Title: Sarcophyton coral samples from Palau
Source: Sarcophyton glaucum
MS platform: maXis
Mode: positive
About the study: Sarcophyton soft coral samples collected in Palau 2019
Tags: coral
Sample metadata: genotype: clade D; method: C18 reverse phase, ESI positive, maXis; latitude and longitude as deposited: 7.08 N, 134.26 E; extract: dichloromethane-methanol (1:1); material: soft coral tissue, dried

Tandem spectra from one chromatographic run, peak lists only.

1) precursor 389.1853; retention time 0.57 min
High (> 25 %): 389.184
Mid (5–25 %): 387.168, 371.177, 359.178, 343.144, 341.168, 187.090, 177.067, 145.073, 119.054

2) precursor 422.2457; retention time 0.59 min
High (> 25 %): 376.239, 358.227
Mid (5–25 %): 422.241, 420.230, 389.186, 388.240, 377.241, 374.219, 359.233, 207.108

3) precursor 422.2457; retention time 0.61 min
High (> 25 %): 376.239, 358.227
Mid (5–25 %): 389.182, 377.243, 361.213, 359.232, 220.115, 207.106, 193.087, 192.081

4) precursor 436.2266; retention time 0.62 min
High (> 25 %): 391.223, 390.218
Mid (5–25 %): 392.226, 375.198, 372.207, 207.106, 192.081
Low (≤ 5 %): 373.205, 344.211, 276.144

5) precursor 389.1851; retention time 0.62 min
High (> 25 %): 389.184, 387.170
Mid (5–25 %): 373.154, 371.171, 359.176, 343.144, 341.167, 189.069, 186.080, 107.055

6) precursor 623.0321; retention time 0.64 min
High (> 25 %): 623.032, 558.015, 540.004, 477.985
Mid (5–25 %): 475.990, 455.982, 415.965, 413.970, 393.963, 331.943

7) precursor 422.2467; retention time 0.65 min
High (> 25 %): 376.238, 358.227
Mid (5–25 %): 422.250, 420.272, 378.255, 377.241, 374.222, 361.213, 359.233, 207.105

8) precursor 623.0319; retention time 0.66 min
High (> 25 %): 623.031, 558.014, 540.003, 477.984
Mid (5–25 %): 541.006, 475.990, 455.982, 413.969, 393.963, 331.942

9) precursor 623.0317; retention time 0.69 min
High (> 25 %): 623.032, 558.015, 540.004, 477.986
Mid (5–25 %): 541.008, 475.989, 455.981, 415.965, 413.970, 393.962

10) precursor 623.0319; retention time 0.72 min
High (> 25 %): 623.032, 558.014, 540.004, 477.985
Mid (5–25 %): 541.005, 475.989, 455.983, 415.965, 413.970, 393.962

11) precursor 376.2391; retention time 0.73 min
High (> 25 %): 376.238, 133.073
Mid (5–25 %): 374.187, 358.227, 255.123, 209.113, 147.053, 131.056, 119.055, 107.054

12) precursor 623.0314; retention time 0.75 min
High (> 25 %): 623.031, 558.015, 540.003, 477.985
Mid (5–25 %): 541.007, 475.989, 455.982, 415.965, 413.969, 393.962

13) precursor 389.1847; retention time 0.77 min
High (> 25 %): 389.185
Mid (5–25 %): 387.171, 359.179, 357.159, 343.140, 341.160, 301.131, 133.073, 105.038, 95.015

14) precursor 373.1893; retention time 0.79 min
High (> 25 %): 373.188, 371.173, 317.125
Mid (5–25 %): 355.182, 247.914, 177.068, 173.070, 143.060, 133.074, 131.058

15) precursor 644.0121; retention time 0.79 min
High (> 25 %): 341.199, 326.206, 325.202
Mid (5–25 %): 644.010, 602.021, 339.181, 329.123, 327.218, 327.182, 251.047

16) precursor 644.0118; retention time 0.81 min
High (> 25 %): 341.196, 325.203
Mid (5–25 %): 644.011, 622.032, 602.016, 343.170, 340.182, 339.182, 327.215, 326.209

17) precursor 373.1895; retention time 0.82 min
High (> 25 %): 373.189, 371.175
Mid (5–25 %): 357.153, 355.177, 317.121, 171.092, 145.074, 142.051, 130.973, 119.054

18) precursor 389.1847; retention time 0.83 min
High (> 25 %): 389.184, 387.168, 343.141
Mid (5–25 %): 359.180, 357.160, 344.144, 301.126, 177.069, 133.071, 105.039

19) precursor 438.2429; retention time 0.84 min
High (> 25 %): 276.144
Mid (5–25 %): 392.232, 361.208, 360.207, 358.228, 346.226, 277.147, 207.104, 206.096
Low (≤ 5 %): 192.081

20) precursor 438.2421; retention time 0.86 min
High (> 25 %): 360.208, 276.145
Mid (5–25 %): 392.236, 374.223, 358.230, 346.226, 277.148, 207.103, 206.098, 192.080

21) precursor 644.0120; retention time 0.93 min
High (> 25 %): 644.009, 341.200, 327.216, 326.204, 325.201
Mid (5–25 %): 622.030, 602.021, 342.202, 339.179, 291.097

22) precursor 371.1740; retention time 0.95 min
High (> 25 %): 371.175
Mid (5–25 %): 353.160, 315.144, 313.928, 297.978, 157.076, 145.077, 123.050, 119.057, 91.020

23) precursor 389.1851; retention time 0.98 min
High (> 25 %): 389.186, 205.111, 178.098
Mid (5–25 %): 387.169, 357.158, 355.140, 343.141, 341.165, 341.127, 206.115

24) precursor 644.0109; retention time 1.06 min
High (> 25 %): 341.195, 327.216, 325.202
Mid (5–25 %): 644.009, 602.019, 342.199, 339.181, 329.122, 328.221, 326.206

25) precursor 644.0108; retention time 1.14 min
High (> 25 %): 644.005, 327.216, 326.205, 325.202
Mid (5–25 %): 622.027, 602.023, 359.161, 341.197, 340.186, 339.183

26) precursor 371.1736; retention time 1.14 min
High (> 25 %): 371.174
Mid (5–25 %): 369.158, 313.929, 271.916, 249.951, 247.911, 197.110, 169.075, 159.055, 100.939

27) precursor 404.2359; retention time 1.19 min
High (> 25 %): 358.227
Mid (5–25 %): 373.186, 370.165, 369.157, 360.238, 359.230, 359.176, 357.131, 220.113, 175.051

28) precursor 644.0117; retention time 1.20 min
High (> 25 %): 341.198, 326.205, 325.203
Mid (5–25 %): 644.007, 602.020, 343.174, 342.198, 339.184, 328.227, 327.220

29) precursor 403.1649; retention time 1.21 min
High (> 25 %): 369.159, 358.229
Mid (5–25 %): 403.167, 401.185, 385.153, 371.174, 370.158, 359.232, 234.127, 131.058

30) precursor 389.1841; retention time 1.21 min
High (> 25 %): 389.184, 387.168, 343.140
Mid (5–25 %): 360.173, 359.184, 357.153, 355.141, 341.167, 341.123, 315.140

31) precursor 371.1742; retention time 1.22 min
High (> 25 %): 371.174, 369.154, 328.215
Mid (5–25 %): 369.193, 327.182, 297.975, 253.056, 123.014, 100.935, 95.051

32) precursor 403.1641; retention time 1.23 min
High (> 25 %): 369.156
Mid (5–25 %): 403.163, 401.183, 371.172, 370.164, 358.228, 357.125, 329.126, 133.070, 107.052

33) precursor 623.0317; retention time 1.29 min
High (> 25 %): 623.032, 558.015, 540.003, 477.985
Mid (5–25 %): 475.989, 455.983, 415.964, 413.970, 393.962, 331.943

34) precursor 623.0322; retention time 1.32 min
High (> 25 %): 623.031, 558.015, 540.004, 477.985
Mid (5–25 %): 475.989, 455.982, 415.966, 413.970, 393.963, 331.944

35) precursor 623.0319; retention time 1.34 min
High (> 25 %): 623.032, 558.014, 540.003, 477.985
Mid (5–25 %): 475.989, 455.981, 415.966, 413.969, 393.962, 331.942

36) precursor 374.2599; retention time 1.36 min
High (> 25 %): 374.259, 355.175, 313.933, 197.075, 161.069, 159.091, 145.075, 133.074, 105.039, 93.037

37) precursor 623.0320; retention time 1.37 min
High (> 25 %): 623.032, 558.015, 540.004, 477.984
Mid (5–25 %): 475.989, 455.982, 415.967, 413.970, 393.963, 331.942

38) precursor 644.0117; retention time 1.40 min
High (> 25 %): 644.009, 341.198, 327.217, 326.207, 325.202
Mid (5–25 %): 602.019, 340.183, 339.182, 329.124, 328.213

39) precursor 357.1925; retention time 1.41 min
High (> 25 %): 357.194, 355.210, 355.181
Mid (5–25 %): 213.029, 193.031, 157.079, 145.077, 135.091, 119.053, 93.035

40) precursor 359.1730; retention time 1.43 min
High (> 25 %): 359.173
Mid (5–25 %): 357.194
Low (≤ 5 %): 357.158, 177.067, 173.070, 159.053, 143.058, 142.052, 133.074, 111.050

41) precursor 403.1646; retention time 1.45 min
High (> 25 %): 369.157
Mid (5–25 %): 403.164, 401.182, 371.161, 370.160, 359.174, 357.159, 341.194, 257.060, 245.058

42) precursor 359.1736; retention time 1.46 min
High (> 25 %): 359.174
Mid (5–25 %): 357.192, 161.070
Low (≤ 5 %): 177.068, 171.091, 159.094, 157.074, 131.058, 123.053, 105.038

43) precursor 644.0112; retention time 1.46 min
High (> 25 %): 341.196, 339.180, 327.217, 325.202
Mid (5–25 %): 644.013, 602.023, 340.186, 329.123, 326.210, 323.187

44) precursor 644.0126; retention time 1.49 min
High (> 25 %): 341.198, 325.204
Mid (5–25 %): 644.012, 602.022, 355.168, 342.214, 339.179, 329.127, 327.219, 326.206

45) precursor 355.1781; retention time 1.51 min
High (> 25 %): 355.175
Mid (5–25 %): 353.157, 213.103, 206.902, 189.112, 169.075, 159.093, 149.105, 135.049, 133.070

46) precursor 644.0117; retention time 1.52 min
High (> 25 %): 341.197, 327.218, 326.205, 325.204
Mid (5–25 %): 644.011, 602.020, 342.197, 340.172, 339.184, 311.185

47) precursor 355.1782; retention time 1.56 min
High (> 25 %): 355.178
Mid (5–25 %): 353.169, 199.129, 189.080, 175.124, 173.108, 157.083, 119.056, 107.054, 105.039

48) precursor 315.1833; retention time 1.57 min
High (> 25 %): 183.094, 169.077, 161.070, 159.091, 149.069, 145.074, 143.058, 133.073, 119.055, 105.038

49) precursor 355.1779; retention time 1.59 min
High (> 25 %): 355.179
Mid (5–25 %): 353.157, 188.999, 180.087, 159.092, 145.074, 143.057, 139.049, 133.074, 107.051

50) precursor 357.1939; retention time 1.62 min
High (> 25 %): 357.194, 355.213
Mid (5–25 %): 355.179, 206.908, 197.109, 182.088, 181.080, 157.080, 151.086, 143.057

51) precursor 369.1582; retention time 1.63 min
High (> 25 %): 369.157
Mid (5–25 %): 173.111, 147.087
Low (≤ 5 %): 309.937, 163.086, 151.050, 133.072, 131.056, 121.070, 95.015

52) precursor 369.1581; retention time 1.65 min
High (> 25 %): 369.157
Mid (5–25 %): 161.071, 135.089, 107.056, 105.038
Low (≤ 5 %): 291.923, 169.074, 163.052, 157.079, 152.081

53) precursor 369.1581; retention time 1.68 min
High (> 25 %): 369.159
Mid (5–25 %): 169.075, 163.087, 135.055, 133.075, 123.051, 119.057, 107.056, 105.037, 91.019

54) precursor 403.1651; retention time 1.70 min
High (> 25 %): 403.162, 370.161, 369.156, 303.108
Mid (5–25 %): 401.183, 371.176, 371.138, 329.125, 257.061, 219.044

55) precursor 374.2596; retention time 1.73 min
High (> 25 %): 374.259
Mid (5–25 %): 372.173, 191.083, 177.068, 161.071, 157.075, 147.090, 133.073, 109.068, 105.036

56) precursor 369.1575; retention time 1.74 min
High (> 25 %): 369.158
Mid (5–25 %): 143.060, 133.071, 123.051, 119.054
Low (≤ 5 %): 288.193, 157.075, 147.090, 128.038, 121.035

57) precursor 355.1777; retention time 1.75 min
High (> 25 %): 355.177
Mid (5–25 %): 214.902, 171.092, 157.071, 145.076, 143.059, 119.056, 109.030, 105.041, 93.037

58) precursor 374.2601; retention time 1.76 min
High (> 25 %): 374.261
Mid (5–25 %): 372.176, 161.070, 145.073, 135.089, 133.072, 131.056, 121.072, 107.053, 105.039

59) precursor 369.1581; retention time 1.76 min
High (> 25 %): 369.157
Mid (5–25 %): 157.078
Low (≤ 5 %): 355.950, 309.939, 267.937, 147.090, 119.055, 109.070, 107.053, 100.939

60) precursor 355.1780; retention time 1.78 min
High (> 25 %): 355.178
Mid (5–25 %): 171.092, 159.091, 157.075, 147.090, 135.087, 105.037
Low (≤ 5 %): 353.164, 145.075, 109.032

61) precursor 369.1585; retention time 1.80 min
High (> 25 %): 369.158
Mid (5–25 %): 189.084, 175.088, 157.077, 149.071, 147.058, 131.057, 121.072, 107.051, 105.038

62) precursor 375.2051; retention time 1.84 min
High (> 25 %): 375.205, 373.191, 301.165
Mid (5–25 %): 287.110, 157.073, 145.074, 133.073, 131.056, 123.051, 93.036

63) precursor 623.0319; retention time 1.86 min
High (> 25 %): 623.031, 558.015, 540.004, 477.985
Mid (5–25 %): 541.007, 475.989, 455.983, 415.966, 413.969, 393.962

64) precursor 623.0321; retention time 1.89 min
High (> 25 %): 623.031, 558.016, 540.004, 477.985
Mid (5–25 %): 475.988, 455.982, 415.965, 413.969, 393.963, 331.942

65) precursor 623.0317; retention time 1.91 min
High (> 25 %): 623.032, 558.016, 540.003, 477.985
Mid (5–25 %): 541.006, 475.990, 455.982, 415.965, 413.969, 393.963

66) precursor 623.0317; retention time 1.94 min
High (> 25 %): 623.032, 558.015, 540.003, 477.985
Mid (5–25 %): 475.988, 455.982, 415.965, 413.970, 393.963, 331.941

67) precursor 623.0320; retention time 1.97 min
High (> 25 %): 623.032, 558.015, 540.003, 477.984
Mid (5–25 %): 541.006, 475.989, 455.982, 415.965, 413.970, 393.963

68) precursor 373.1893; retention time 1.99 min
High (> 25 %): 373.189, 371.174, 84.993
Mid (5–25 %): 357.197, 355.175, 327.143, 297.192, 161.109, 133.072, 95.050

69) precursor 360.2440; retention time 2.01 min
High (> 25 %): 360.241, 358.200
Mid (5–25 %): 357.197, 341.252, 341.193, 171.097, 163.050, 143.056, 119.055, 107.054

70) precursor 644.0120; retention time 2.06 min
High (> 25 %): 644.004, 341.197, 326.208, 325.202
Mid (5–25 %): 622.023, 602.021, 375.202, 339.183, 327.217, 313.129

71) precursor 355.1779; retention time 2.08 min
High (> 25 %): 355.178
Mid (5–25 %): 187.088, 178.910, 173.111, 121.071, 121.036, 119.054, 109.066, 109.034, 105.036

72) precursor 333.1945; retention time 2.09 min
High (> 25 %): 177.068, 161.071, 159.091, 157.075, 145.075, 131.056, 121.071, 119.056, 107.053, 105.037

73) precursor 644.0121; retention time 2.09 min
High (> 25 %): 341.199, 339.183, 327.217, 325.203
Mid (5–25 %): 644.008, 602.021, 343.211, 342.202, 340.182, 326.209

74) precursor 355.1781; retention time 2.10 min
High (> 25 %): 355.179
Mid (5–25 %): 337.968, 203.119, 183.092, 175.086, 135.055, 133.072, 123.054, 107.054, 95.052

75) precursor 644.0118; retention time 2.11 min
High (> 25 %): 644.009, 602.022, 327.221, 326.205, 325.203
Mid (5–25 %): 357.190, 343.211, 341.197, 339.183, 328.220

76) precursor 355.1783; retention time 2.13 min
High (> 25 %): 355.178
Mid (5–25 %): 353.164, 288.979, 273.134, 183.089, 133.074, 129.041, 109.069, 97.037, 95.017

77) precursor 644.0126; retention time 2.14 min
High (> 25 %): 341.197, 327.217, 325.201
Mid (5–25 %): 644.010, 603.035, 602.026, 342.199, 339.182, 328.214, 326.210

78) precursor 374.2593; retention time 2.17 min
High (> 25 %): 374.256, 356.246, 177.069, 159.093, 157.073, 145.075, 143.059, 121.070, 107.052, 93.036

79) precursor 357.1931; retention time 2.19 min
High (> 25 %): 357.192, 355.213, 355.178
Mid (5–25 %): 339.182, 201.103, 159.091, 119.055, 107.052
Low (≤ 5 %): 159.054, 140.963

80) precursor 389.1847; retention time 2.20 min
High (> 25 %): 389.184
Mid (5–25 %): 387.208, 387.175, 373.189, 359.179, 353.164, 342.127, 341.164, 341.126, 177.066

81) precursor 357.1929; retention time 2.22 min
High (> 25 %): 357.193, 355.215, 355.177
Mid (5–25 %): 301.165, 195.096, 157.077, 149.069, 145.076, 141.046, 107.052

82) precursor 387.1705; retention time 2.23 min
High (> 25 %): 387.173, 385.189, 385.155, 369.164, 359.176, 353.164, 341.168, 341.120
Mid (5–25 %): 133.071, 119.055

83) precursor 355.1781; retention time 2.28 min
High (> 25 %): 355.177
Mid (5–25 %): 353.161, 223.132, 179.068, 171.090, 143.058, 123.051, 109.034, 107.054, 81.034

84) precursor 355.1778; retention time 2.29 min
High (> 25 %): 355.178
Mid (5–25 %): 353.157, 267.048, 159.091, 159.056, 157.074, 149.068, 145.077, 121.070, 81.034

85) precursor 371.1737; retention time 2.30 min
High (> 25 %): 371.173
Mid (5–25 %): 369.156, 355.943, 354.172, 341.161, 247.916, 191.085, 159.091, 133.073, 131.058

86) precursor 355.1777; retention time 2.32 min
High (> 25 %): 355.177
Mid (5–25 %): 185.110, 145.074, 119.055
Low (≤ 5 %): 199.134, 188.056, 144.068, 137.066, 120.067, 109.033

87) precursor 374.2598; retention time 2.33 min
High (> 25 %): 374.261
Mid (5–25 %): 356.247, 191.083, 185.111, 159.090, 149.032, 145.073, 137.068, 133.072, 119.057

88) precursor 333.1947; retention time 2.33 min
High (> 25 %): 161.071, 159.091, 157.076, 149.070, 143.058, 133.072, 131.057, 119.054, 107.054, 105.038

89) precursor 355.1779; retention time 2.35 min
High (> 25 %): 355.178
Mid (5–25 %): 135.087
Low (≤ 5 %): 225.147, 201.142, 145.070, 133.072, 131.063, 125.067, 95.016, 81.033

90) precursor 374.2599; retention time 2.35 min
High (> 25 %): 374.261
Mid (5–25 %): 372.180, 177.068, 149.069, 145.075, 133.072, 121.070, 119.054, 107.053, 93.036

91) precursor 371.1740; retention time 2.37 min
High (> 25 %): 371.173
Mid (5–25 %): 369.199, 369.157, 273.131, 257.099, 173.033, 157.078, 145.075, 119.054, 81.034

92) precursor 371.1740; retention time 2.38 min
High (> 25 %): 371.174
Mid (5–25 %): 369.196, 369.156, 354.166, 257.099, 189.072, 173.035, 135.050, 121.071, 119.056

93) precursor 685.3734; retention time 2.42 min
High (> 25 %): 685.373
Mid (5–25 %): 369.156, 341.198, 339.184
Low (≤ 5 %): 373.188, 371.174, 370.160, 357.194, 355.173, 340.187

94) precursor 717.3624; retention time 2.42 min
High (> 25 %): 371.173, 370.166, 369.157
Mid (5–25 %): 717.368, 373.189, 372.175, 354.167, 353.162, 339.146, 257.099

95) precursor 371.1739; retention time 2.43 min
High (> 25 %): 371.173, 309.171, 271.115, 257.099, 189.065, 173.033
Mid (5–25 %): 369.159, 339.143, 325.129, 311.149

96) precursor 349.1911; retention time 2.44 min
High (> 25 %): 177.068, 157.075, 149.070, 145.074, 135.052, 133.073, 131.057, 119.055, 105.037, 93.036

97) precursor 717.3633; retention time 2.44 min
High (> 25 %): 371.174, 370.165, 369.159
Mid (5–25 %): 373.188, 372.177, 354.169, 353.161, 339.146, 257.098, 173.034

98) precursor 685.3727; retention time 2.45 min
High (> 25 %): 685.373
Mid (5–25 %): 371.178, 369.156, 341.198, 339.181
Low (≤ 5 %): 372.175, 357.191, 355.214, 355.181, 339.148

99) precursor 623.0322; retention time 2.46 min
High (> 25 %): 623.032, 558.015, 540.004, 477.984
Mid (5–25 %): 541.006, 475.989, 455.983, 415.966, 413.970, 393.962

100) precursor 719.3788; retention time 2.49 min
High (> 25 %): 371.173, 325.129
Mid (5–25 %): 373.188, 372.177, 370.162, 369.157, 353.163, 339.146, 326.133
Low (≤ 5 %): 389.185

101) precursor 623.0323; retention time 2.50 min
High (> 25 %): 623.032, 558.015, 540.004, 477.984
Mid (5–25 %): 475.988, 455.981, 415.964, 413.970, 393.962, 331.942

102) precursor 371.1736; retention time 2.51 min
High (> 25 %): 325.129
Mid (5–25 %): 371.174, 339.145, 326.132, 173.033
Low (≤ 5 %): 369.157, 340.148, 327.136, 257.098, 145.073

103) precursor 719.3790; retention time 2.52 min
High (> 25 %): 371.173, 369.157, 325.129
Mid (5–25 %): 389.186, 373.188, 372.176, 370.164, 353.163, 339.145, 326.133

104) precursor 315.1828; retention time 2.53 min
High (> 25 %): 177.067, 173.072, 157.075, 145.074, 143.059, 133.073, 131.057, 119.055, 107.054, 105.038

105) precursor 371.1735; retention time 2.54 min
High (> 25 %): 371.171, 325.129
Mid (5–25 %): 369.156, 339.145, 326.133, 257.097, 173.033
Low (≤ 5 %): 340.155, 327.140, 187.050

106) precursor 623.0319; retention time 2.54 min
High (> 25 %): 623.031, 558.015, 540.003, 477.984
Mid (5–25 %): 541.008, 475.988, 455.982, 415.965, 413.970, 393.963

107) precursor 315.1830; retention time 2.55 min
High (> 25 %): 159.090, 157.075, 149.069, 147.089, 145.074, 133.072, 119.054, 107.053, 105.038, 93.035

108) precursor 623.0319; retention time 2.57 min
High (> 25 %): 623.032, 558.015, 540.003, 477.984
Mid (5–25 %): 541.007, 475.990, 455.982, 415.966, 413.970, 393.962

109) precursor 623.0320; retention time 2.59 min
High (> 25 %): 623.031, 558.016, 540.003, 477.984
Mid (5–25 %): 475.989, 455.982, 415.964, 413.969, 393.963, 331.942

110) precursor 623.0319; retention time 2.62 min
High (> 25 %): 623.032, 558.015, 540.003, 477.984
Mid (5–25 %): 541.005, 475.990, 455.982, 415.965, 413.971, 393.962

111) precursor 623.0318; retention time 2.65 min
High (> 25 %): 623.031, 558.016, 540.004, 477.985
Mid (5–25 %): 475.991, 455.981, 415.965, 413.971, 393.963, 331.943

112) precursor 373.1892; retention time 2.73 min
High (> 25 %): 373.188, 371.173
Mid (5–25 %): 341.160, 328.144, 327.144, 325.130, 313.127, 285.171, 105.038
Low (≤ 5 %): 157.077

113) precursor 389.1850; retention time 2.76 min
High (> 25 %): 389.186, 387.207, 341.160
Mid (5–25 %): 387.167, 359.177, 343.150, 342.169, 339.141, 189.079, 105.039

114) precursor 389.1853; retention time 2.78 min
High (> 25 %): 389.183, 387.204, 357.156, 341.162, 339.146
Mid (5–25 %): 387.170, 371.172, 342.169, 325.164, 105.040

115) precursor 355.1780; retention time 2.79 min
High (> 25 %): 355.177, 353.162
Mid (5–25 %): 341.171, 171.095, 159.093, 145.076, 139.047, 135.052, 131.057, 93.036

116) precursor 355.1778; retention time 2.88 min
High (> 25 %): 355.178
Mid (5–25 %): 353.163, 339.182, 173.112, 157.074, 147.089, 133.071, 131.056, 109.067, 95.052

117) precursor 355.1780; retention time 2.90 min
High (> 25 %): 355.177
Mid (5–25 %): 353.159
Low (≤ 5 %): 199.128, 175.085, 161.072, 157.079, 151.050, 145.074, 119.057, 107.054

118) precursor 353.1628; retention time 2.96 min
High (> 25 %): 353.163, 145.074, 105.037, 93.036
Mid (5–25 %): 183.095, 149.070, 147.052, 134.078, 131.055, 107.051
